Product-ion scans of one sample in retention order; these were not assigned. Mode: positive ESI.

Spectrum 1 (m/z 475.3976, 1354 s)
460.4219 173
457.4198 53
419.2354 136
403.4359 60
376.3904 68
364.3039 128
363.3084 999
322.3487 44
321.2858 251

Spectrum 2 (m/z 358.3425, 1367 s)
340.3568 999
302.2036 141
286.2507 136
284.2958 421
237.2802 158
179.9210 144
128.9525 232
103.8722 164

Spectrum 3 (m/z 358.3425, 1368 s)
341.3157 319
340.3825 999
316.1821 67
314.7447 107
312.3019 81
309.3324 48
302.3031 97
301.2330 74
300.3203 52
299.2534 45
298.3198 104
286.7781 55
273.1639 68
269.2292 111
263.3045 68
256.2281 50
240.2882 70
239.2157 56
234.2653 53
212.0951 60
150.1001 80
123.0175 59

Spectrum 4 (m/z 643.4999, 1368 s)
613.5026 47
587.4385 75
557.4401 767
531.3750 330
529.4453 84
501.3782 144
490.3848 129
489.3780 122
475.3136 312
445.3157 999
378.2608 219
377.2527 91
154.1227 48
140.1069 199

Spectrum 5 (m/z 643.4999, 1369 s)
643.4959 67
625.5573 78
615.6509 42
613.5726 333
587.4943 202
570.4133 42
557.5045 875
556.5706 42
531.4105 999
516.3962 62
501.3583 83
490.4146 370
488.4970 58
475.3353 206
460.4090 76
445.3523 117
378.2712 214

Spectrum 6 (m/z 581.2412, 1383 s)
581.2426 979
525.1795 999
469.1168 229
393.0864 409
337.0237 278
239.0468 58
147.1169 42

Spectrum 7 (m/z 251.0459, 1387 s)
234.1220 53
233.1237 999
223.2129 41
215.1489 159
208.9900 77
207.0780 44
205.1612 47
194.1349 50
191.1814 113
187.1398 50
175.0371 136
155.1252 41
149.1071 125
137.0974 50
135.0109 69
125.1165 74
122.9857 250
120.9961 55
109.1444 67
97.1041 41
85.0947 40

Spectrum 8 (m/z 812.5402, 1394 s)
725.5761 168
715.6784 53
714.6776 62
627.5735 999
605.7054 188
207.9058 220

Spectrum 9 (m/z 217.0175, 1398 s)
199.0512 716
189.1182 43
175.9856 198
175.1010 168
173.0993 620
161.0984 139
158.0438 108
157.0565 999
155.0498 411
128.9662 76
115.0300 119
114.0580 60
111.1393 60

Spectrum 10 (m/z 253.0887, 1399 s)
236.2443 150
235.1609 999
225.1124 40
217.2380 85
210.9508 449
208.1251 44
207.1635 107
197.1335 64
196.0910 124
195.0902 363
193.0325 212
181.1185 54
176.9922 51
169.0058 112
151.0465 73
138.1007 41
137.1141 78
123.0842 68
109.1191 55
59.0321 207

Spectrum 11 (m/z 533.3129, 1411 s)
525.0927 253
517.3726 105
516.4655 294
515.4460 999
507.3724 89
497.4011 84
489.5466 69
483.4160 59
475.5426 239
473.4489 347
471.7355 81
470.0056 59
451.5468 74
448.3919 69
447.7139 63
413.3130 92
391.3669 53
363.2983 82
351.4313 53
339.0107 76
333.4096 58
296.3471 63

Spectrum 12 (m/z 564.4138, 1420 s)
547.3528 70
546.4983 70
509.4606 85
508.3575 375
481.3754 234
480.3720 999

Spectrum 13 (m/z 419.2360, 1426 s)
401.3021 119
297.1360 999
221.0704 519
219.0548 89
193.0495 207
116.9563 375

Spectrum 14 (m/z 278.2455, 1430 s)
261.2650 999
260.2450 715
250.2376 161
243.2199 532
242.1483 47
234.1188 52
233.1910 77
222.1691 197
221.1202 82
220.1804 49
218.1222 142
208.1146 104
193.9914 128
184.1317 61
176.1593 51
172.8398 57
163.0907 58
151.8758 53
125.0674 48
112.1005 41
104.9472 77

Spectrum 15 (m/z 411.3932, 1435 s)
394.3730 335
393.3772 999
370.2415 62
369.2656 235
368.1614 54
367.3217 71
355.3204 112
354.2174 63
353.3832 82
351.3791 190
329.2745 86
326.7706 86
323.3180 58
299.3484 100
293.1371 53
289.3550 50
257.1842 59
253.2798 71
221.1212 50
217.0158 898
140.1552 67
137.1082 53

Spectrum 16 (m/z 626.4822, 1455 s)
609.5005 999
608.3625 124
566.3309 42
514.5079 58
283.2428 385

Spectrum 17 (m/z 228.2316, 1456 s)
211.1723 978
210.1555 999
200.0998 44
196.0899 152
193.1511 930
192.1110 103
186.0574 137
182.0788 48
175.1611 208
172.0268 68
170.1562 159
168.0672 214
150.1323 71
147.0019 56
136.1765 76
132.0262 51
128.0508 501
122.0637 43
111.9655 44
88.0767 94
74.0535 64
58.0830 87

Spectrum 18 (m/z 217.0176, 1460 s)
199.1587 574
193.9986 78
189.2198 62
176.0102 160
175.1390 70
173.0692 604
157.9717 120
157.0590 999
155.0101 618
147.1762 83
114.9760 82

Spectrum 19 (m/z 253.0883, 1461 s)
236.2792 120
235.1913 999
217.2649 177
211.0292 462
207.2214 89
197.1613 52
196.2258 164
195.0738 561
193.0313 418
181.2192 56
180.1451 57
179.1417 52
169.0610 52
155.1571 62
150.9827 105
139.1054 67
138.0802 80
137.1773 50
111.1195 45
109.1232 54
81.0260 43
59.0462 228

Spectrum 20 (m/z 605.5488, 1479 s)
593.6321 96
589.4068 209
588.4899 355
587.5443 759
563.5618 108
548.4219 197
547.4504 222
545.4853 236
544.1470 121
532.6087 98
531.5001 166
523.2255 96
521.1772 181
520.1436 134
341.3453 99
321.3210 109
267.1819 305
266.2536 117
265.2241 999
247.1909 375
165.0115 170
134.9512 107

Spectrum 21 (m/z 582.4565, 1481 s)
565.4964 999
564.4828 117
522.6151 50
283.2577 286

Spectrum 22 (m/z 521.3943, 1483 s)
512.5809 115
504.4145 530
503.4720 999
485.4620 206
479.3636 68
475.4926 64
463.3187 227
462.5304 105
461.3234 616
459.5460 147
447.4166 177
445.3232 91
436.0691 86
434.4789 65
427.3916 81
421.4929 80
420.3481 61
405.6797 67
391.3492 78
351.4174 73
340.1087 112
283.3310 695

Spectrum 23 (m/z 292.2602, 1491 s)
275.2169 650
274.1808 999
256.9393 123
247.1082 152
233.0272 184
232.1418 136
222.1819 250
209.1783 150
208.1256 260
206.9626 296
193.1976 99
190.2405 114
189.2016 156
188.0927 100
175.0467 108
165.1884 182
164.0589 135
151.0589 140
149.9808 134
136.0710 245
135.0621 112
123.1473 135

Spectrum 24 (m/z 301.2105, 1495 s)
286.0198 112
284.3147 180
283.2081 999
273.2371 90
270.0469 116
269.2462 118
266.2302 63
259.2864 147
245.2030 135
243.2017 87
240.2539 161
231.1944 80
227.2097 83
217.2028 90
213.1010 62
191.1604 57
189.2284 71
175.1465 85
163.1887 69
161.1414 90
149.1207 68
121.0537 55

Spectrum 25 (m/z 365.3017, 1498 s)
348.2454 180
347.2394 999
333.2749 57
329.2486 151
323.3312 84
319.2722 83
309.2614 63
307.2369 240
305.1530 66
303.2604 76
291.2011 48
289.0992 50
277.2024 60
267.2025 88
250.9909 41
243.2005 46
235.1494 60
225.0258 50
211.1317 60
151.1510 109
122.9683 154
96.9733 250

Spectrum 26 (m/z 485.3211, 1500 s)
469.3833 233
468.3520 541
467.3688 999
466.7013 278
456.9193 111
449.3711 202
443.1500 137
429.2332 192
427.2470 371
426.2680 127
425.3787 333
423.7065 118
411.3368 134
401.2410 198
373.2898 145
345.1908 232
337.1989 139
301.3152 466
271.0916 119
253.1640 121
239.1689 116
206.9964 246

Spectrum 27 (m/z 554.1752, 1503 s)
537.4349 999
536.3682 235
519.3495 41
498.3897 43
493.4384 43
371.0613 86
369.4059 44

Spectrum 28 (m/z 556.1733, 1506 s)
547.9826 58
547.2597 65
539.3994 478
538.4324 999
537.4038 145
521.3346 55
520.1511 56
498.5301 89
497.4972 47
496.3177 77
495.5721 46
474.1390 70
471.1487 89
373.1010 50
371.2120 41
311.3496 44

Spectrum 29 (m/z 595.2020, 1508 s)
578.5687 160
577.4642 999
576.5104 330
559.4317 132
551.6008 117
550.8513 157
537.3255 525
535.5857 427
534.9641 93
521.4098 117
518.5359 153
509.9350 103
507.4684 94
457.4506 184
401.3404 140
379.0614 121
353.3237 91
339.0507 352
317.1225 121
264.8704 137
221.1095 91
184.1411 103

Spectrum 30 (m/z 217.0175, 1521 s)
200.1629 64
199.0898 748
198.2322 41
194.0249 67
175.9554 229
175.0519 99
173.0325 512
161.0400 79
158.0523 139
157.0839 999
155.0747 681
147.1344 78
129.1498 136
115.0601 54
111.0430 92

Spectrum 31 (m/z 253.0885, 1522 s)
236.1545 144
235.1249 999
234.2229 63
217.1519 160
210.9065 525
207.1328 54
197.1116 65
196.1742 262
194.9787 846
192.9635 376
189.1179 40
181.1573 49
179.1215 50
175.0503 46
169.0094 70
138.0524 107
137.1356 49
123.0719 67
109.0915 41
59.0736 406

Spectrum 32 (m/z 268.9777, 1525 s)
252.2202 84
251.1690 999
233.1538 238
227.1288 47
223.2070 50
199.1599 59
187.0045 121
185.1552 61
171.0962 43
127.1445 43
123.1225 50

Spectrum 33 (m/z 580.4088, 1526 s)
562.4639 68
524.3984 193
497.3504 94
496.3617 999
302.1777 111
301.1816 321

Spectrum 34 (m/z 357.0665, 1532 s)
341.2097 83
340.3024 45
339.3109 932
338.3793 182
321.2909 47
315.2403 53
297.2745 113
287.0811 220
285.9790 47
285.0814 84
283.1978 627
273.1269 53
270.9579 86
268.9637 816
267.9611 126
267.0370 179
265.2150 999
247.2292 252

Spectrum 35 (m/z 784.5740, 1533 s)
227.2005 999
207.9984 85
184.0733 397
171.1378 893

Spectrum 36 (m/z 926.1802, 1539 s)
909.0898 94
907.8296 47
868.0757 43
839.7332 42
570.1892 357
552.1998 999
524.3051 56
339.9823 153

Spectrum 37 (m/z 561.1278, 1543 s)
552.0369 74
544.4441 174
543.4769 999
542.5329 166
526.4210 75
525.5750 87
517.1027 126
503.4727 213
501.3425 220
499.4368 53
487.5166 66
485.3550 106
479.5528 73
476.3302 45
473.3197 122
451.0779 136
421.4572 114
409.4597 63
400.1462 52
365.2586 87
346.2623 46
311.1861 107

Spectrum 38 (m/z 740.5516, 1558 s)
723.4774 136
681.5402 43
227.1667 999
199.0709 49
171.0495 466

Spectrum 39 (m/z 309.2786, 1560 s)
309.2766 812
291.2677 489
221.1896 239
207.1743 309
197.1532 230
183.1378 741
179.1790 280
179.1433 207
165.1640 362
165.1274 336
151.1479 375
141.0909 386
137.1324 999
137.0962 245
123.1168 723
123.0806 222
121.1012 205
113.0597 729
111.1166 328
109.1010 872
97.1010 326
95.0853 799

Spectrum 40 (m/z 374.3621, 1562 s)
358.3432 205
357.3087 999
356.3428 404
347.3058 72
339.3580 98
338.3471 53
331.2119 69
329.3009 76
328.3832 55
327.3260 474
326.3044 552
319.1664 61
317.1145 68
315.2137 72
312.3035 252
293.1222 93
291.1142 69
270.0689 65
193.1218 63
167.0871 92
149.0836 117
122.0346 66

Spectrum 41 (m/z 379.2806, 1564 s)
379.2847 999
370.7637 61
362.2958 70
361.3283 949
351.3982 56
343.3253 96
333.4035 67
319.0826 126
313.3912 91
307.3140 43
267.2624 43
235.2421 58
233.2122 38
123.0598 46
95.1080 53

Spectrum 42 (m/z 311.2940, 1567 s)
311.2924 999
293.2850 56
275.2732 40
268.9491 43
255.1404 27
253.8952 23
191.1792 60
165.1636 27
163.1480 35
151.1481 63
149.1325 113
137.1326 41
135.1171 42
128.9532 50
125.1328 25
125.0962 46
123.1168 66
121.1011 39
111.1169 68
109.1011 150
97.1009 78
95.0853 67

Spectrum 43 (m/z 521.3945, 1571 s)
505.3492 43
504.3900 999
503.4893 719
491.5940 41
486.4545 73
485.4383 78
475.4719 46
463.3772 250
461.3425 275
459.5324 128
447.3476 46
445.4201 44
439.1658 77
437.0669 46
436.3282 41
433.4253 57
417.3367 73
327.2515 121
265.1513 56
239.0496 156
216.9789 59
137.0716 50

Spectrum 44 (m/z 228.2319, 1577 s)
211.1307 999
210.1498 198
193.1203 917
175.0835 345

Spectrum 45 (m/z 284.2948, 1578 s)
267.2660 990
266.2282 999
249.2690 518
242.2401 57
225.1690 68
224.2032 54
200.2151 87
186.2201 54
138.0848 45
137.1461 53

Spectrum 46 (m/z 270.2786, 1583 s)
253.1866 115
252.1931 114
228.1845 999

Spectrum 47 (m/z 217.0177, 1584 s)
200.0388 47
199.0879 737
189.1498 71
175.9993 314
175.1108 517
173.0685 632
161.1362 117
157.9372 193
157.0074 999
155.0272 595
135.0464 63
133.0929 43
129.1125 124
114.9942 142
110.9720 46
109.0886 40
95.1193 70

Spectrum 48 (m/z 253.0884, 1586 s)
236.2301 120
235.1458 999
225.1747 72
217.2037 100
210.9572 565
207.2121 134
196.1430 238
195.1151 732
192.9754 272
179.1933 66
169.0512 42
151.1564 60
138.0473 48
123.0773 88
99.0347 43
58.9795 447

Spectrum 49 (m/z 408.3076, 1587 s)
406.4297 202
391.4036 176
390.4040 347
363.3367 99
362.3809 584
349.3509 41
348.3720 101
334.3866 84
327.2488 214
294.2048 45
267.1501 54
266.1984 623
250.2005 999
249.2019 242
248.2659 83
222.2132 184
221.1451 832

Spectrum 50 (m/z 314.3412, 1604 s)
297.1857 92
296.2467 999

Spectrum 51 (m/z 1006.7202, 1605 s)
988.6643 331
953.9595 248
921.4188 245
659.4611 503
645.5221 494
641.4478 789
627.5118 366
623.5258 343
591.4635 262
535.5055 356
533.5344 278
517.3830 290
369.2608 246
365.2706 398
351.2882 492
333.2990 330
295.2972 999
293.2216 248
291.1302 891
277.1828 958
273.1391 289
241.1567 286

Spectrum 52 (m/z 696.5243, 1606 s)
679.5855 148
678.6075 81
599.6722 54
227.1653 999
171.0644 426

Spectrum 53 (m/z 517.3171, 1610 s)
508.4981 132
500.5981 319
499.5079 999
498.6968 82
489.5033 79
482.2794 119
481.4642 163
473.4262 149
471.7294 181
461.3609 83
459.4307 229
458.7423 97
457.2511 365
443.4327 84
435.2963 110
432.1523 147
383.3512 81
377.3560 173
329.3302 172
323.1463 274
251.1808 75
249.2234 80

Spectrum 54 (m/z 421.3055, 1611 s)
404.3973 145
403.3541 999
385.3952 132
376.2741 281
375.4070 77
365.3898 61
363.3023 117
361.3048 265
358.4090 42
347.3935 67
338.9738 42
337.2321 42
333.0064 43
321.3350 60
295.1664 49
279.2666 68
277.2366 51
251.1877 57
239.1813 46
235.2000 53
193.1394 70
155.0407 67

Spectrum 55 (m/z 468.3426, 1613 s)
468.3405 47
450.3231 49
394.2975 109
314.3324 295
313.3295 157
312.3260 146
296.3220 999
295.3186 654
294.3153 654

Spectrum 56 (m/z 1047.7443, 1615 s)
1038.6449 464
1030.8270 306
1029.6991 375
1028.9589 262
1025.7419 541
1017.8198 243
1011.6496 907
1003.5710 359
999.3797 432
990.5813 237
987.8417 934
986.7639 346
962.6130 999
960.0375 252
914.3876 401
877.5652 242
860.6306 312
856.7440 328
732.8897 223
567.5820 264
410.2976 233
380.4518 217

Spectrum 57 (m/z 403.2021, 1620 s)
385.3089 113
384.4735 47
348.1888 48
347.1073 999
329.1670 48
291.0380 44
283.1948 54

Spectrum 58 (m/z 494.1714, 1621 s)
477.4841 181
476.4586 999
475.4252 534
449.7857 41
436.2800 96
434.3661 88
433.4636 99
408.9417 95

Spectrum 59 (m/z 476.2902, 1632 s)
460.3572 41
459.3516 999
457.7173 193
441.2047 402
439.4490 56
434.1137 69
420.2673 88
419.3788 52
417.2687 100
416.1747 103
392.0005 85
385.3013 66
376.3636 50
333.2497 41

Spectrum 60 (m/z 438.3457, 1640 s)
430.0546 49
423.5061 45
421.3581 501
420.3325 999
403.3938 66
402.4120 90
394.1814 64
392.4035 48
382.2961 49
378.2489 82
365.3449 115
364.2313 80
363.2486 41
352.9619 154
327.1972 51
307.2540 55
294.2709 55
240.1815 60

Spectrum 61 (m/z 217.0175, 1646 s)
199.0134 405
194.2184 53
189.1535 114
175.8680 128
175.0490 121
172.9978 523
158.0298 88
157.0173 999
154.9866 536
114.9781 78

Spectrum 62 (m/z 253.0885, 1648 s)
236.1158 130
235.1498 999
225.1841 51
217.1103 141
210.9264 442
207.2495 53
196.1649 183
194.9946 474
193.0486 370
178.0769 65
175.1490 47
168.9822 47
151.0783 50
123.0574 77
59.0327 245

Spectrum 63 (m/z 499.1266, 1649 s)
482.4392 275
481.4512 999
480.5518 334
463.5651 103
457.1471 141
455.0737 134
443.2998 417
441.2953 268
440.3062 136
439.2952 217
437.3652 107
423.4960 103
414.1570 170
411.4040 136
409.3511 113
385.2421 140
369.2960 105
367.3356 106
349.3888 95
347.3069 124
271.1192 98
165.1613 94

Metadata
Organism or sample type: Homo sapiens
Mass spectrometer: LTQ Orbitrap Velos
Preparation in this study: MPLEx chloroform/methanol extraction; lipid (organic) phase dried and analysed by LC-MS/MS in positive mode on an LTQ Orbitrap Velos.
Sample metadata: method: lipidomics, positive mode; time: 0 hours; material: Calu-3 2B4 cells; treatment: MERS-CoV expressing RFP infection
Project: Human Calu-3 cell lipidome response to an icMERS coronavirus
